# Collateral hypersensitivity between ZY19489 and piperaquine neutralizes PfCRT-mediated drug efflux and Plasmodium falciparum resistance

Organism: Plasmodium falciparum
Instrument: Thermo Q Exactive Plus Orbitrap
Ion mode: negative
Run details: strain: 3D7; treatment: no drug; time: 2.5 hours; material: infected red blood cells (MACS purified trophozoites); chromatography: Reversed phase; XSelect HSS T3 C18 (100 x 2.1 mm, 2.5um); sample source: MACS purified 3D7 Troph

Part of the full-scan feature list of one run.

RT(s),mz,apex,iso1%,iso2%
1203,405.291,7.7e4,-,-
1204,291.161,1.8e5,-,-
1204,290.177,7.1e4,-,-
1204,393.350,6.7e4,-,-
1204,430.302,6.6e4,-,-
1204,321.214,6.3e4,-,-
1205,362.235,2.1e5,-,-
1205,390.262,1.1e5,-,-
1205,398.212,9.9e4,-,-
1205,410.304,6.5e4,-,-
1205,418.262,6.3e4,-,-
1205,554.492,5.9e4,-,-
1205,484.377,4.2e5,29,-
1205,489.215,3.6e5,29,-
1205,408.277,3.3e5,23,-
1205,527.435,2.9e5,39,-
1205,319.217,2.1e5,-,-
1205,322.204,1.7e5,-,-
1205,470.398,1.6e5,36,-
1205,490.367,1.4e5,-,-
1205,391.262,1.2e5,-,-
1205,253.193,1.1e5,-,-
1205,460.333,1.0e5,-,-
1205,386.276,9.9e4,-,-
1205,422.257,9.1e4,-,-
1205,677.420,8.5e4,-,-
1205,494.398,7.6e4,-,-
1205,309.256,7.5e4,-,-
1205,438.246,7.4e4,-,-
1205,470.362,6.7e4,-,-
1205,397.231,6.7e4,-,-
1205,416.278,6.2e4,-,-
1205,560.827,6.1e4,-,-
1205,437.267,5.7e4,-,-
1206,432.869,4.7e5,-,-
1206,425.340,4.6e5,25,-
1206,492.891,4.4e5,-,-
1206,464.852,2.9e5,-,-
1206,466.849,2.5e5,-,-
1206,250.146,2.5e5,-,-
1206,318.906,2.3e5,-,-
1206,316.909,1.8e5,-,-
1206,333.196,1.6e5,-,-
1206,468.846,1.5e5,-,-
1206,451.283,1.4e5,-,-
1206,474.881,1.3e5,-,-
1206,462.855,1.3e5,-,-
1206,434.866,1.2e5,-,-
1206,476.878,1.1e5,-,-
1206,320.903,1.1e5,-,-
1206,293.144,1.0e5,-,-
1206,494.888,1.0e5,-,-
1206,350.283,9.2e4,-,-
1206,393.272,8.6e4,-,-
1206,366.278,7.5e4,-,-
1206,472.884,7.5e4,-,-
1206,402.307,7.4e4,-,-
1206,439.242,6.5e4,-,-
1206,531.365,6.1e4,-,-
1206,484.414,5.7e4,-,-
1206,491.871,5.6e4,-,-
1206,415.356,5.4e4,-,-
1206,304.193,5.4e4,-,-
1206,441.299,3.0e5,23,-
1206,279.234,1.7e5,-,-
1206,318.230,1.2e5,-,-
1206,402.267,9.6e4,-,-
1206,250.154,7.0e4,-,-
1206,362.247,5.9e4,-,-
1206,422.312,5.6e4,-,-
1206,413.276,5.4e4,-,-
1207,306.046,1.5e5,-,-
1207,635.551,9.8e4,-,-
1207,548.445,8.4e4,-,-
1207,392.278,6.8e4,-,-
1208,515.333,2.6e5,25,-
1208,441.371,1.8e5,-,-
1208,514.337,1.3e5,-,-
1208,920.426,1.2e5,51,-
1208,346.242,1.1e5,-,-
1208,307.042,8.2e4,-,-
1208,486.429,6.9e4,-,-
1208,264.035,6.9e4,-,-
1208,254.250,6.7e4,-,-
1208,364.262,6.5e4,-,-
1208,374.276,5.9e4,-,-
1208,404.282,4.0e5,27,-
1208,265.182,2.7e5,-,-
1208,390.249,2.1e5,-,-
1208,334.181,1.4e5,-,-
1208,389.253,1.1e5,-,-
1208,380.330,9.6e4,-,-
1208,417.277,9.2e4,-,-
1208,448.309,8.7e4,-,-
1208,355.270,8.2e4,-,-
1208,303.203,8.2e4,-,-
1208,255.198,7.7e4,-,-
1208,276.055,7.5e4,-,-
1208,417.254,6.3e4,-,-
1208,459.709,5.7e4,-,-
1209,347.235,3.9e5,22,-
1209,301.206,2.7e5,-,-
1209,403.239,2.4e5,-,-
1209,477.354,2.3e5,-,-
1209,373.264,2.2e5,25,36
1209,413.267,1.4e5,-,-
1209,320.308,1.3e5,-,-
1209,314.271,1.3e5,-,-
1209,476.358,1.2e5,-,-
1209,333.233,9.6e4,-,-
1209,498.291,7.7e4,-,-
1209,440.259,7.4e4,-,-
1209,405.236,7.2e4,-,-
1209,491.314,6.6e4,-,-
1209,420.296,6.5e4,-,-
1209,410.276,5.6e4,-,-
1209,262.182,2.2e5,-,-
1209,336.275,9.0e4,-,-
1209,416.303,6.6e4,-,-
1209,395.329,6.5e4,-,-
1209,386.212,6.1e4,-,-
1210,279.209,4.4e5,17,-
1210,455.314,1.7e5,-,-
1210,304.170,1.7e5,-,-
1210,480.419,1.2e5,-,-
1210,654.545,1.1e5,-,-
1210,567.440,8.2e4,-,-
1210,384.296,5.7e4,-,-
1210,526.388,5.6e4,-,-
1210,415.300,5.5e4,-,-
1210,436.320,5.5e4,-,-
1210,410.256,1.9e5,-,-
1210,351.207,1.1e5,-,-
1210,317.141,1.1e5,-,-
1210,375.251,1.1e5,-,-
1210,447.288,8.6e4,-,-
1210,257.177,7.1e4,-,-
1210,276.198,7.0e4,-,-
1211,439.356,3.3e5,26,-
1211,376.251,1.0e5,-,-
1211,344.201,9.4e4,-,-
1211,426.299,8.0e4,-,-
1211,466.375,7.8e4,-,-
1211,362.231,6.8e4,-,-
1211,331.233,6.6e4,-,-
1212,616.546,1.5e5,-,-
1212,331.217,9.2e4,-,-
1212,356.265,7.6e4,-,-
1212,425.260,6.3e4,-,-
1212,369.314,5.8e4,-,-
1212,288.219,3.2e5,-,-
1212,372.288,3.1e5,-,-
1212,351.303,1.7e5,-,-
1212,334.217,1.1e5,-,-
1212,342.266,8.5e4,-,-
1212,420.325,6.1e4,-,-
1212,349.287,6.0e4,-,-
1213,335.235,2.2e5,-,-
1213,431.293,1.4e5,-,-
1213,258.198,1.3e5,-,-
1213,432.386,1.2e5,-,-
1213,269.213,1.1e5,-,-
1213,350.218,1.0e5,-,-
1213,349.222,6.7e4,-,-
1213,495.382,6.6e4,-,-
1213,495.309,5.9e4,-,-
1213,388.234,5.7e4,-,-
1213,263.166,2.1e5,-,-
1213,571.167,1.1e5,-,-
1213,455.423,9.7e4,-,-
1213,511.377,7.6e4,-,-
1213,327.267,6.6e4,-,-
1213,455.278,6.3e4,-,-
1213,456.346,5.5e4,-,-
1213,454.338,5.4e4,-,-
1214,401.259,5.2e5,20,30
1214,264.198,4.3e5,19,-
1214,320.201,4.2e5,18,34
1214,326.199,3.4e5,20,-
1214,439.275,2.0e5,27,35
1214,489.215,1.9e5,25,-
1214,301.251,6.2e4,-,-
1214,308.201,6.0e4,-,-
1214,261.198,6.0e4,-,-
1214,428.278,5.9e4,-,-
1214,365.282,4.1e5,23,-
1214,479.387,3.5e5,33,-
1214,266.177,2.5e5,-,-
1214,413.199,2.1e5,-,-
1214,416.265,1.5e5,-,-
1214,368.201,8.8e4,-,-
1214,426.324,8.1e4,-,-
1214,537.429,7.2e4,-,-
1214,452.323,7.1e4,-,-
1214,341.319,6.2e4,-,-
1214,358.240,6.0e4,-,-
1214,277.164,5.9e4,-,-
1215,433.347,2.4e5,24,-
1215,265.193,1.0e5,-,-
1215,323.272,8.0e4,-,-
1215,352.265,7.1e4,-,-
1215,578.419,6.0e4,-,-
1216,455.387,5.5e5,27,-
1216,424.392,7.0e4,-,-
1216,386.293,6.9e4,-,-
1216,496.414,6.8e4,-,-
1216,408.260,6.4e4,-,-
1216,465.299,3.3e5,24,-
1216,294.209,2.8e5,-,-
1216,338.272,2.7e5,21,-
1216,448.308,2.4e5,29,-
1216,451.320,2.3e5,-,-
1216,313.215,2.1e5,-,-
1216,361.251,2.1e5,-,-
1216,373.236,1.7e5,-,-
1216,367.214,9.1e4,-,-
1216,349.192,8.8e4,-,-
1216,294.245,8.4e4,-,-
1216,415.269,6.6e4,-,-
1217,430.367,4.0e5,25,-
1217,453.299,3.7e5,28,-
1217,329.282,1.9e5,-,-
1217,429.371,1.6e5,-,-
1217,378.267,1.3e5,-,-
1217,285.208,1.3e5,-,-
1217,445.322,1.3e5,-,-
1217,370.345,7.3e4,-,-
1217,313.240,6.6e4,-,-
1217,556.471,6.4e4,-,-
1217,345.277,6.2e4,-,-
1217,612.571,6.1e4,-,-
1217,319.240,5.5e4,-,-
1217,296.224,3.2e5,21,-
1217,431.342,2.7e5,-,-
1217,429.254,8.2e4,-,-
1217,695.323,6.3e4,-,-
1218,464.303,5.1e5,28,16
1218,484.377,4.3e5,28,-
1218,405.278,2.2e5,32,-
1218,460.333,1.9e5,-,-
1218,422.293,1.6e5,-,-
1218,434.293,9.5e4,-,-
1218,508.413,9.1e4,-,-
1218,421.249,5.6e4,-,-
1218,330.209,5.4e4,-,-
1218,429.298,4.0e5,27,-
1218,465.371,3.7e5,32,-
1218,405.254,2.5e5,-,-
1218,334.288,1.9e5,-,-
1218,332.201,1.3e5,-,-
1218,484.450,9.4e4,-,-
1218,433.339,8.9e4,-,-
1218,475.235,8.7e4,-,-
1218,360.277,8.0e4,-,-
1218,449.082,7.9e4,-,-
1218,330.266,7.6e4,-,-
1218,440.259,7.5e4,-,-
1218,424.356,5.9e4,-,-
1218,470.362,5.8e4,-,-
1218,442.330,5.6e4,-,-
1218,482.333,5.5e4,-,-
1218,419.270,5.4e4,-,-
1219,449.175,1.9e5,25,33
1219,380.293,1.7e5,-,-
1219,390.267,1.2e5,-,-
1219,810.532,1.2e5,-,-
1219,343.298,6.9e4,-,-
1219,432.346,6.7e4,-,-
1220,412.272,3.5e5,26,-
1220,459.204,2.6e5,30,-
1220,277.229,1.5e5,-,-
1220,388.228,9.7e4,-,-
1220,407.251,7.2e4,-,-
1220,257.177,6.5e4,-,-
1220,339.303,6.1e4,-,-
1220,402.267,5.7e4,-,-
1220,349.251,4.0e5,20,-
1220,408.277,3.9e5,28,-
1220,526.461,2.9e5,-,-
1220,424.345,2.6e5,27,-
1220,407.282,1.1e5,-,-
1220,446.293,1.0e5,-,-
1220,359.272,8.1e4,-,-
1220,268.156,7.5e4,-,-
1220,497.325,7.2e4,-,-
1220,385.228,6.8e4,-,-
1220,447.337,6.7e4,-,-
1220,390.244,6.5e4,-,-
1220,399.252,6.4e4,-,-
1220,469.403,6.0e4,-,-
1220,434.256,5.8e4,-,-
1221,347.212,1.4e5,-,-
1221,313.223,8.4e4,-,-
1221,257.213,7.2e4,-,-
1221,533.434,6.9e4,-,-
1221,410.377,6.3e4,-,-
1221,472.385,5.7e4,-,-
1221,471.265,5.5e4,-,-
1221,302.190,3.9e5,21,30
1221,309.256,2.3e5,21,-
1221,430.330,2.0e5,-,-
1221,255.209,1.7e5,-,-
1221,383.329,1.2e5,-,-
1221,386.212,7.9e4,-,-
1221,347.230,7.9e4,-,-
1221,426.243,7.7e4,-,-
1221,454.356,6.6e4,-,-
1221,534.393,6.2e4,-,-
1222,449.304,4.5e5,-,-
1222,371.257,4.0e5,-,-
1222,345.233,2.6e5,-,-
1222,537.429,2.1e5,37,-
1222,377.295,2.1e5,-,-
1222,373.264,1.9e5,-,-
1222,341.282,1.4e5,-,-
1222,630.562,1.2e5,-,-
1222,308.201,8.1e4,-,-
1222,387.324,6.8e4,-,-
1222,379.292,6.4e4,-,-
1222,382.281,6.3e4,-,-
1222,388.283,6.2e4,-,-
1222,485.280,6.2e4,-,-
1222,400.284,6.0e4,-,-
1222,439.275,4.0e5,26,26
1222,272.224,2.9e5,-,-
1222,509.361,1.6e5,30,-
1222,461.304,1.5e5,-,-
1222,385.345,1.5e5,-,-
1222,386.304,1.4e5,-,-
1222,527.464,9.0e4,-,-
1222,396.325,7.8e4,-,-
1222,528.353,6.5e4,-,-
1222,394.334,6.4e4,-,-
1222,356.265,6.3e4,-,-
1222,348.196,6.1e4,-,-
1222,349.228,5.7e4,-,-
1222,509.325,5.5e4,-,-
1223,416.278,2.7e5,-,-
1223,375.237,2.5e5,-,-
1223,305.177,1.9e5,-,-
1223,485.234,1.9e5,-,-
1223,452.388,1.6e5,-,-
1223,424.272,1.4e5,-,-
1223,347.272,1.3e5,-,-
1223,444.310,1.3e5,-,-
1223,624.498,1.2e5,-,-
1223,420.266,9.9e4,-,-
1223,418.293,9.8e4,-,-
1223,580.435,7.9e4,-,-
1223,505.330,7.6e4,-,-
1223,442.338,7.0e4,-,-
1223,352.214,6.2e4,-,-
1223,346.204,5.9e4,-,-
1223,811.536,5.8e4,-,-
1223,371.249,5.7e4,-,-
1224,334.240,4.7e5,23,-
1224,529.349,1.3e5,-,-
1224,418.244,9.3e4,-,-
1224,403.308,7.5e4,-,-
1224,442.302,6.5e4,-,-
1224,443.387,2.1e5,27,-
1224,619.438,1.1e5,-,-
1224,419.330,5.9e4,-,-
1224,348.256,5.8e4,-,-
1224,630.526,5.5e4,-,-
1225,288.219,2.7e5,-,-
1225,398.256,1.9e5,-,-
1225,384.233,9.3e4,-,-
1225,457.292,8.7e4,-,-
1225,417.291,8.4e4,-,-
1225,277.182,7.9e4,-,-
1225,384.288,5.8e4,-,-
1225,267.209,4.7e5,17,-
1225,568.508,3.6e5,38,-
1225,307.160,1.7e5,-,-
1225,416.303,1.6e5,-,-
1225,389.292,1.4e5,-,-
1225,410.304,1.0e5,-,-
1225,400.272,7.2e4,-,-
1225,331.240,6.2e4,-,-
1225,399.361,5.9e4,-,-
1225,428.267,5.9e4,-,-
1226,346.261,4.1e5,20,-
1226,491.361,1.8e5,30,-
1226,370.273,1.2e5,-,-
1226,433.249,7.2e4,-,-
1226,486.429,5.9e4,-,-
1226,353.319,4.0e5,22,-
1226,262.182,3.9e5,18,-
1226,392.246,3.0e5,25,-
1226,318.185,2.3e5,-,-
1226,336.303,1.3e5,-,-
1226,320.183,8.6e4,-,-
1227,466.367,2.9e5,28,-
1227,457.330,1.8e5,28,-
1227,297.256,1.2e5,-,-
1227,525.429,9.1e4,-,-
1227,291.180,7.5e4,-,-
1227,335.230,7.2e4,-,-
1227,452.304,5.7e4,-,-
